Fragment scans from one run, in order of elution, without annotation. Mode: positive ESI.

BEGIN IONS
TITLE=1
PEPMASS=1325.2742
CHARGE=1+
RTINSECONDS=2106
672.6121 27
673.6801 90
674.6750 100
675.6360 38
END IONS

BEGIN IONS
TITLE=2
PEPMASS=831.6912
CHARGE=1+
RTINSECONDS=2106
86.1121 6
146.9830 8
182.0970 12
184.1020 68
184.8050 4
185.1560 7
185.8841 5
298.9720 3
355.1611 4
626.6401 4
648.4460 12
648.7540 23
672.6721 100
673.1900 7
673.5701 8
690.7271 4
772.4960 12
831.7020 21
END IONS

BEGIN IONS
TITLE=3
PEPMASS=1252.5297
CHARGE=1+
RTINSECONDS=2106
252.2010 17
264.2450 100
355.7941 13
384.4620 19
384.8840 36
426.6700 17
454.7350 24
468.7570 22
497.9070 19
510.9040 20
539.0071 27
584.6040 20
604.0270 14
605.0160 16
619.8850 40
620.7440 42
621.0660 60
622.2031 13
630.1850 22
632.4960 18
635.0181 13
648.0450 25
651.1661 14
730.3141 20
731.2250 21
736.1650 13
770.3250 14
772.2440 18
830.2660 15
964.3621 18
990.1981 15
990.5300 15
1008.3531 16
1020.2631 14
1020.6570 17
1052.5801 26
END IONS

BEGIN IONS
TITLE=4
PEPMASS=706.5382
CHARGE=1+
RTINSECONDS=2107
86.0630 4
165.9610 4
184.1280 100
185.0040 15
186.0411 7
426.0750 5
647.5461 3
671.5820 3
END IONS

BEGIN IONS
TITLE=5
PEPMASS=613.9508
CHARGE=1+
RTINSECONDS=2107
192.0020 5
265.2930 5
353.3000 5
353.8271 55
355.0260 8
355.8240 7
359.1770 20
368.7340 10
380.3250 11
381.1151 12
381.7040 100
382.2910 17
382.7280 10
383.9620 6
387.9660 5
396.3071 8
396.7920 24
423.4211 6
423.8000 84
424.7260 12
425.1890 4
433.2101 6
438.3541 10
438.7420 13
439.0421 14
464.7690 6
465.8420 53
466.2190 20
479.9541 7
480.8200 19
481.2030 10
507.9980 49
513.9470 10
522.5560 10
523.0160 6
550.0931 38
END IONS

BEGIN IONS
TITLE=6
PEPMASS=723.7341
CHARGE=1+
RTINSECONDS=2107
86.0390 10
95.1340 21
102.0231 12
106.9751 15
137.0340 11
146.9440 69
184.0701 28
251.9221 13
252.2670 11
263.9460 52
280.0091 10
359.9420 9
364.7740 9
381.0110 10
382.9641 12
393.2580 12
397.1030 22
398.2220 50
399.3380 71
426.7710 12
467.2840 14
519.4790 9
540.4070 72
540.8661 18
567.6440 15
577.6080 53
599.5430 100
608.5050 15
611.5150 66
614.6591 32
614.9930 12
632.7781 67
634.5800 18
663.7210 9
664.3911 34
667.5900 62
END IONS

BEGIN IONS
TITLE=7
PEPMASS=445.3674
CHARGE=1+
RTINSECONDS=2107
56.9580 10
71.0080 13
72.0460 4
72.9881 17
90.9650 12
97.0371 3
121.1060 6
139.1060 18
140.0701 7
149.0370 14
166.9951 11
184.9780 31
186.0410 18
203.1051 100
204.1431 69
224.9580 3
316.1901 4
325.0131 4
340.9980 10
358.9670 59
445.3640 5
END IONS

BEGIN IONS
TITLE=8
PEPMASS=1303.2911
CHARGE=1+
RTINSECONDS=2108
97.0350 7
147.0030 8
264.0800 16
264.8500 6
265.2491 100
265.7220 8
266.2271 8
282.3120 8
283.2671 30
358.8790 6
368.3530 12
428.1510 6
471.8351 14
502.6110 9
511.7460 6
548.4880 7
603.9640 15
604.6260 5
611.7780 9
617.7040 7
620.9470 11
623.2400 12
632.3160 10
632.7990 6
633.6490 47
634.5591 24
634.8791 14
857.0560 8
894.7920 6
908.1900 10
920.8580 5
999.6210 9
1053.1490 7
1077.5861 13
1095.4640 6
1136.6390 27
END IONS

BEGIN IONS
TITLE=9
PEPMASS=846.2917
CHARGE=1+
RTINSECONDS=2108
72.9680 14
149.0040 13
167.0780 30
168.8480 6
184.0231 100
221.0680 47
222.0261 11
223.1530 17
224.7760 9
225.1131 59
226.0370 26
226.9580 30
239.1230 72
240.0800 24
241.1020 14
280.9060 7
285.2390 6
286.1680 5
294.8670 11
295.2540 14
296.0790 13
297.0601 6
298.9280 52
301.0360 7
301.3750 5
313.0261 6
355.0760 11
358.9821 7
369.2490 5
370.1630 10
371.0910 19
439.7160 5
571.6860 6
575.4350 5
576.9691 5
789.7261 8
END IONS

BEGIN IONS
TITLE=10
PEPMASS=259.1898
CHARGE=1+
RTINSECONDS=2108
54.9220 40
57.0260 51
68.9181 20
71.0500 25
91.0690 12
93.0930 24
95.0510 15
99.0091 30
100.9950 39
104.9631 18
107.0930 39
111.0871 42
119.1390 24
123.0250 100
125.0401 16
128.9760 54
133.1111 13
135.1510 15
137.0790 32
143.0520 14
145.1750 34
146.9960 19
149.1840 39
161.0710 42
175.1230 35
185.1260 14
189.1250 27
191.1790 11
199.2360 18
201.0270 47
202.9651 26
213.1500 11
215.0780 12
217.1280 56
231.0171 13
241.1121 18
END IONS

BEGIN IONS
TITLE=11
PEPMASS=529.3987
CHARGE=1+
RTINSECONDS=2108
86.0741 9
102.0991 21
103.1140 8
104.1320 77
105.0960 13
183.9881 100
185.0910 25
258.1270 5
278.0621 5
369.2630 18
474.4671 6
512.3810 28
END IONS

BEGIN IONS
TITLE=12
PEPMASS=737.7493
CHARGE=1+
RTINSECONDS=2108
81.0381 7
83.0950 6
86.0810 8
94.9611 11
109.0851 6
183.0581 6
184.0361 68
186.0640 5
228.9541 9
230.1911 6
264.2880 100
282.2921 27
437.3540 5
439.3910 45
440.3810 52
449.3800 9
450.2560 10
466.2640 9
491.4180 5
492.4410 20
496.1750 6
519.4711 16
520.3820 30
547.4410 13
548.4970 39
551.1291 5
552.3730 9
553.8911 6
576.4230 8
614.4780 7
620.9910 7
625.4160 11
632.5751 37
633.0480 9
659.8331 6
681.5660 27
END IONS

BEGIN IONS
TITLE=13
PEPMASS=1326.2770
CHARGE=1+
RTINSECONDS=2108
672.7130 24
673.6710 76
674.2761 5
674.6860 100
675.6791 60
676.6620 23
END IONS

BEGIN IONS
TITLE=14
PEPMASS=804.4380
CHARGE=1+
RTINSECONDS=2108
86.0900 13
146.9050 24
184.0090 51
185.1371 4
313.3470 3
427.2730 26
551.3760 7
599.6140 8
607.4191 3
621.5031 100
621.9641 12
745.4990 35
745.9340 3
END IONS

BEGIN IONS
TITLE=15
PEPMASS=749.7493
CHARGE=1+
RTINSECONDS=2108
100.0690 6
124.9221 3
146.8880 13
184.1451 85
185.0020 9
252.2261 13
264.1780 100
282.2420 19
365.3411 7
434.2680 4
603.1710 3
603.6010 4
614.5790 6
615.0400 7
625.3030 9
625.6581 31
632.7480 44
END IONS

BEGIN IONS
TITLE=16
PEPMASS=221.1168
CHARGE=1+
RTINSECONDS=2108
42.9170 4
57.0530 15
58.0031 5
72.9940 98
74.0470 68
75.0740 7
88.0860 8
91.0900 100
92.1240 59
95.0381 12
96.0390 15
106.0621 10
120.0961 5
121.0780 4
122.0220 4
134.1190 8
136.9051 3
138.0030 9
142.9770 4
143.9440 3
151.9101 4
162.0201 14
164.9770 6
166.0730 12
176.0930 7
178.1340 4
180.1430 15
193.9431 5
207.0281 4
END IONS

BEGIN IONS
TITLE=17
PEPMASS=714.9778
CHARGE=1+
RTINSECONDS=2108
121.0341 9
355.7390 25
356.0710 10
370.9200 10
382.7280 12
383.8741 27
398.7381 18
399.0770 11
423.8331 9
424.8840 30
425.7960 87
439.6980 13
440.7090 25
441.0410 13
466.7130 17
467.8351 56
482.5020 29
482.8811 28
494.8241 19
509.9490 100
510.5091 15
513.9030 59
514.7700 19
520.7371 11
523.0200 11
541.5101 10
542.0020 32
562.8770 21
563.6431 14
577.6630 21
578.0140 28
590.8450 14
591.3180 9
591.8890 12
604.9970 45
698.2361 12
END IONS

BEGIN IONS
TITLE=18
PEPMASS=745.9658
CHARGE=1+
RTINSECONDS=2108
184.0571 77
184.9710 10
285.9450 10
286.2970 100
386.9600 3
429.4510 3
470.6771 3
498.8741 8
513.7040 12
540.3660 3
540.9641 13
622.9301 22
704.0740 3
END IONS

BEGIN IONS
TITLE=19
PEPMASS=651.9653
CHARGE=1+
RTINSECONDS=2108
253.3181 9
265.2690 100
282.2720 19
283.2860 15
369.4290 3
603.6851 4
615.7111 10
633.7480 26
END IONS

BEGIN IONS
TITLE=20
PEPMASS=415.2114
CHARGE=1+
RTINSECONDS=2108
73.0371 4
91.0831 5
111.0291 7
119.1120 100
120.1421 58
129.1221 4
135.1351 3
202.1211 4
216.1770 4
345.1351 4
345.8710 10
END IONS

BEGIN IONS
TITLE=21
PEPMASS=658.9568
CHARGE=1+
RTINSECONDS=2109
252.2220 18
264.3170 100
278.1890 10
280.1020 11
290.2590 77
292.3100 36
356.7751 12
384.7901 7
395.7071 8
400.8590 7
402.2180 5
409.0340 15
423.9050 10
426.7290 6
429.7340 5
450.9240 20
464.6820 5
465.0010 9
465.7780 24
466.1810 6
468.8381 10
469.7001 8
482.8380 5
483.1861 5
492.7500 25
507.8800 57
510.7661 15
511.2021 9
521.6461 7
522.0131 17
534.9400 46
581.0320 5
589.6380 5
616.8911 33
619.9090 12
628.6950 6
END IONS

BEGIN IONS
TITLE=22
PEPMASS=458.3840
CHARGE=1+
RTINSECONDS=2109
56.9040 6
67.0610 4
70.9971 12
81.0631 4
86.0130 4
88.0710 13
102.0850 5
109.0500 11
118.9900 4
127.0680 100
132.9810 6
138.8690 4
146.9440 3
152.9970 15
165.0710 4
180.9221 37
185.1741 11
193.9370 4
199.0530 21
203.1410 55
216.9550 11
281.9491 3
284.2840 4
293.8180 5
308.3660 72
311.3121 4
314.2711 4
315.2161 11
328.9560 4
360.8971 4
363.3790 4
412.3230 5
440.0930 6
END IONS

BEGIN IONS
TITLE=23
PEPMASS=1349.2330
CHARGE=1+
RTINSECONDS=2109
105.0210 25
132.8830 6
146.8790 10
264.2981 33
403.2070 12
441.7430 11
457.2080 17
467.9110 6
484.8281 5
511.9030 10
520.6291 12
536.5610 5
545.3600 7
597.4980 14
602.4921 21
622.2070 10
625.4730 10
632.5500 21
633.0731 22
649.4400 7
672.6581 88
672.9980 9
673.6340 86
674.2200 24
674.5560 8
687.5490 7
698.6850 8
699.0140 9
699.7061 100
817.7790 10
862.2911 16
927.3590 11
1004.5950 5
1019.4090 6
1043.1621 6
1331.6490 18
END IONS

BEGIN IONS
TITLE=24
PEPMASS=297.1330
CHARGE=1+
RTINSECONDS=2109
54.9951 35
57.0020 32
66.9150 5
70.9930 12
73.0680 29
74.9331 9
81.0200 28
83.0240 14
85.0850 15
91.0421 24
95.0100 21
97.0081 19
106.9850 5
109.0370 8
111.0780 9
121.1360 17
123.0761 7
133.0690 7
135.1751 5
138.9560 7
148.9811 6
180.9341 6
199.1051 6
219.2021 5
225.0981 45
226.1200 25
226.7390 13
227.0871 100
229.0310 21
241.2471 5
255.0991 9
279.1750 9
281.1121 14
282.8380 10
283.1620 15
297.1310 44
END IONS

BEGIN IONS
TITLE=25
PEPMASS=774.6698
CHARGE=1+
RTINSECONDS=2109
86.0021 14
146.9180 58
184.0981 100
185.0670 22
314.0831 14
315.2831 37
384.8220 37
399.7520 7
400.8470 11
426.8560 47
441.7810 20
442.9950 11
467.7780 9
468.9240 39
483.9220 12
484.9240 9
495.7001 7
510.9280 81
514.8260 45
515.9421 8
526.8240 18
542.8880 57
551.7930 7
552.9850 18
564.9030 8
570.4490 20
570.7681 17
578.9160 46
591.8781 22
592.5900 100
606.0200 38
651.5991 6
672.6730 7
673.6280 80
716.0440 44
716.5520 58
END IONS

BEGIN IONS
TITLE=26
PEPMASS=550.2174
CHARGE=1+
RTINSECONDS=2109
167.0980 3
221.1051 8
222.1221 10
223.1690 8
224.1010 10
224.9840 4
226.0001 7
226.9280 6
239.0140 15
239.9720 8
241.0961 11
242.1101 4
296.9150 5
299.0070 6
300.0310 5
301.0861 4
355.2190 4
357.0610 18
370.8951 4
372.0370 7
384.7690 100
398.7390 3
426.8750 58
441.1680 3
468.8360 43
496.1110 4
497.2540 11
510.8930 17
END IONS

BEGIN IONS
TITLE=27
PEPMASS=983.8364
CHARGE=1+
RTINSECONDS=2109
123.0090 16
184.0790 9
186.1670 4
333.4120 4
333.9570 10
334.2670 100
334.7941 12
350.9920 5
365.3000 6
442.2590 4
448.3860 10
478.2510 4
528.7480 6
549.2880 6
549.7411 6
550.5090 5
570.6351 4
588.9150 6
615.4171 19
652.5430 8
673.5281 15
673.8600 19
685.5630 5
688.6680 12
694.1561 7
713.3820 4
724.0130 4
796.6230 5
823.6610 6
842.6590 6
849.3481 8
862.2720 7
920.6520 6
937.2660 7
947.4280 11
951.4440 6
END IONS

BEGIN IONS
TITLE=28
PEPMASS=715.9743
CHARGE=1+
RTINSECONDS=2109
184.0160 12
358.6910 39
384.8320 17
385.9940 22
386.8621 86
400.6950 20
402.0090 12
402.6530 29
415.8500 14
427.9690 14
428.5030 25
428.9320 72
441.7621 22
442.8760 28
443.7490 29
468.8441 13
469.8040 30
470.6800 32
470.9890 34
479.8411 15
484.6910 12
485.4790 15
485.7980 19
486.1311 21
499.7361 13
512.9540 100
516.8781 47
523.8160 35
538.9080 21
544.8090 16
565.8860 29
566.3380 15
566.8410 13
580.9561 77
593.8641 25
608.0410 72
END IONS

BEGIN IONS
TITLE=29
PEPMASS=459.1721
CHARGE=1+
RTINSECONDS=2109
56.8980 7
70.9991 7
72.9990 12
74.1011 9
91.0731 15
109.0380 7
117.0850 8
119.0360 19
148.9740 31
149.9500 16
158.9960 100
167.0720 53
168.0540 21
184.0971 6
204.0980 7
215.9660 7
221.0370 24
222.1620 21
225.0930 58
225.9971 53
239.0300 42
239.9810 42
246.0130 7
281.0721 13
285.1020 7
285.9781 6
296.1640 14
299.1370 26
300.1090 50
310.3410 6
313.2000 6
313.9620 6
356.1480 7
370.0511 15
383.2860 90
425.2881 8
END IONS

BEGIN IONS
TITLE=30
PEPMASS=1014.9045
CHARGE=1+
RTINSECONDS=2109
183.8450 9
282.1761 11
364.1310 6
365.1241 17
465.8811 3
649.7000 4
672.6600 100
673.0411 24
673.7140 5
732.5130 4
733.3980 4
747.2261 3
808.7410 4
END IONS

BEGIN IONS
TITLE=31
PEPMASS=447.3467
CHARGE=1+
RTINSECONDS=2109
57.0000 17
69.0651 7
71.0651 27
71.9990 4
73.0181 9
74.0520 4
75.0310 7
82.9471 4
85.0630 21
88.1211 5
88.9321 5
92.9850 3
99.0000 25
123.0351 5
133.0290 7
142.0680 13
149.0710 100
150.0331 20
166.8700 27
168.0641 13
168.9780 5
184.1090 10
203.9711 7
223.7720 5
285.3320 3
326.3300 4
344.1121 8
350.2180 5
352.9350 7
360.0110 30
360.9410 18
361.3260 3
361.9630 34
388.1731 8
406.0360 4
432.3300 4
END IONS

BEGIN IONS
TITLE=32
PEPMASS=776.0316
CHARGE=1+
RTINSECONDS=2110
184.0161 7
316.3170 12
356.8530 26
384.6600 30
385.0230 14
399.9380 14
400.7520 19
425.6920 9
426.8290 53
441.6820 11
442.0640 17
442.7591 10
467.9420 6
468.8980 54
472.8320 10
483.8570 28
484.8050 8
495.9550 11
510.0070 10
510.9960 100
514.8840 56
515.9390 11
526.9170 20
536.7670 6
537.9260 9
541.8511 8
542.8860 48
552.8470 10
553.2260 15
563.9020 9
578.9750 51
591.9930 22
592.5960 6
605.9821 34
673.7210 20
715.9681 55
END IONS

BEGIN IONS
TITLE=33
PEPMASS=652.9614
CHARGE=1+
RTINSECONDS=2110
252.2880 6
253.3060 11
254.2811 4
263.8900 4
264.2820 75
265.2730 100
266.2141 38
282.2760 10
283.3101 15
284.2560 7
384.7331 3
426.8240 5
468.8870 5
510.8380 6
525.8931 5
552.9321 11
604.7110 4
616.7081 8
634.7380 22
END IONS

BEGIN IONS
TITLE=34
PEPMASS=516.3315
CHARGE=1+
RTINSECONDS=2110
56.9620 6
74.0340 4
85.0851 8
88.0941 6
102.1360 100
104.1131 4
119.0750 25
135.0610 4
327.0840 6
333.3801 3
355.3130 31
427.0390 4
499.2881 7
END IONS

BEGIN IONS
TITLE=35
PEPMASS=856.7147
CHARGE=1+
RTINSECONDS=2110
146.9450 4
184.0461 100
651.5540 5
672.7300 10
673.5740 34
761.4380 3
773.5560 4
779.5560 3
797.4481 5
END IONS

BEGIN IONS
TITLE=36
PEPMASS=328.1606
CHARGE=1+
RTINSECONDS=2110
57.0100 12
60.0001 3
69.0011 6
71.0450 3
72.9881 7
85.0210 4
91.0960 8
95.0100 4
98.9510 16
111.0960 3
122.9631 4
153.9440 3
167.1560 3
221.0370 81
225.0970 30
226.8960 4
230.2280 4
233.9060 9
238.1950 6
239.0090 100
251.3180 3
275.2170 4
283.0810 3
311.3870 3
END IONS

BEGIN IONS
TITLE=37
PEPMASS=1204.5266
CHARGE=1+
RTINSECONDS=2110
355.7870 31
356.8100 100
384.6880 77
385.1980 15
392.3600 23
398.8411 26
399.6660 13
400.8540 16
404.3281 16
426.7780 21
427.2121 16
442.9570 14
468.8931 17
484.0060 13
510.8761 19
514.8661 15
526.8980 21
584.6810 43
585.5881 14
598.6640 14
686.1670 15
688.0471 21
703.0840 14
705.0630 14
770.3070 15
812.4651 13
918.2470 13
936.3760 30
960.4391 13
978.4170 44
990.5660 15
1008.4501 25
1020.6160 17
1022.4720 26
1052.5081 17
1066.6620 29
END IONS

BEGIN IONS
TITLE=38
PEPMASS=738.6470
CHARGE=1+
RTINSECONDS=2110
73.9401 5
89.8671 3
91.0650 3
184.0760 100
184.9940 31
185.9400 4
237.1451 3
265.3060 3
313.2020 11
409.6960 4
453.4390 4
466.8300 4
535.9220 4
542.6930 3
599.4501 22
599.8901 8
617.8620 11
628.5630 11
672.5790 33
681.8860 3
684.6100 10
722.4551 11
END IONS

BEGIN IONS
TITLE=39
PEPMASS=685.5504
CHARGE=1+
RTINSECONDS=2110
67.0130 6
71.0950 6
80.9450 5
83.0750 6
99.1160 10
108.9720 5
123.0901 6
166.9281 6
184.0681 13
221.0640 7
225.0721 15
240.1190 12
284.9470 9
354.9481 14
356.1980 8
358.9320 21
359.2530 6
360.0810 23
384.2581 9
411.2971 61
411.7670 6
412.4030 85
420.0220 6
429.2430 15
430.1360 15
440.3270 11
440.6630 5
468.4411 15
485.2551 7
496.3900 6
551.5440 7
552.6000 53
552.9650 6
570.5690 100
571.0281 19
649.8290 5
END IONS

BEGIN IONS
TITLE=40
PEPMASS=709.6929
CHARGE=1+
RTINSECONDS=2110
74.0690 4
97.0540 5
104.1430 4
155.0470 5
175.1601 6
184.0550 4
252.0341 4
256.1340 5
264.2541 100
282.1290 4
291.3060 7
313.1740 4
358.7480 6
420.7790 5
436.3210 11
467.2411 11
479.1970 11
485.4410 5
496.3680 6
526.4250 6
541.5671 9
551.3230 5
567.5901 9
572.6560 5
589.7960 4
602.5360 3
602.9420 5
603.4710 4
605.3820 4
608.3130 4
632.6981 15
649.3980 8
653.5931 22
668.4321 3
677.4481 9
691.5760 15
END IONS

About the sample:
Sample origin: Homo sapiens
Acquired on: Orbitrap Eclipse
Preparation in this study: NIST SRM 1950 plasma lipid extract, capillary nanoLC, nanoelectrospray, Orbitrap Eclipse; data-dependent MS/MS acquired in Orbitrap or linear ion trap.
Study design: Lipidomics of NIST SRM 1950 reference plasma was used to test a capillary LC/nanoelectrospray method on an Orbitrap Tribrid instrument. MS/MS acquisition in the Orbitrap analyzer was compared with acquisition in the quadrupole linear ion trap (QLT), each in triplicate.
Method: MS/MS in quadrupole linear ion trap
Material: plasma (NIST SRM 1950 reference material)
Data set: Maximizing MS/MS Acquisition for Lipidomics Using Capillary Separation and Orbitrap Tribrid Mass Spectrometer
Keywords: lipidomics, nanoLC, tribrid instrument
MassIVE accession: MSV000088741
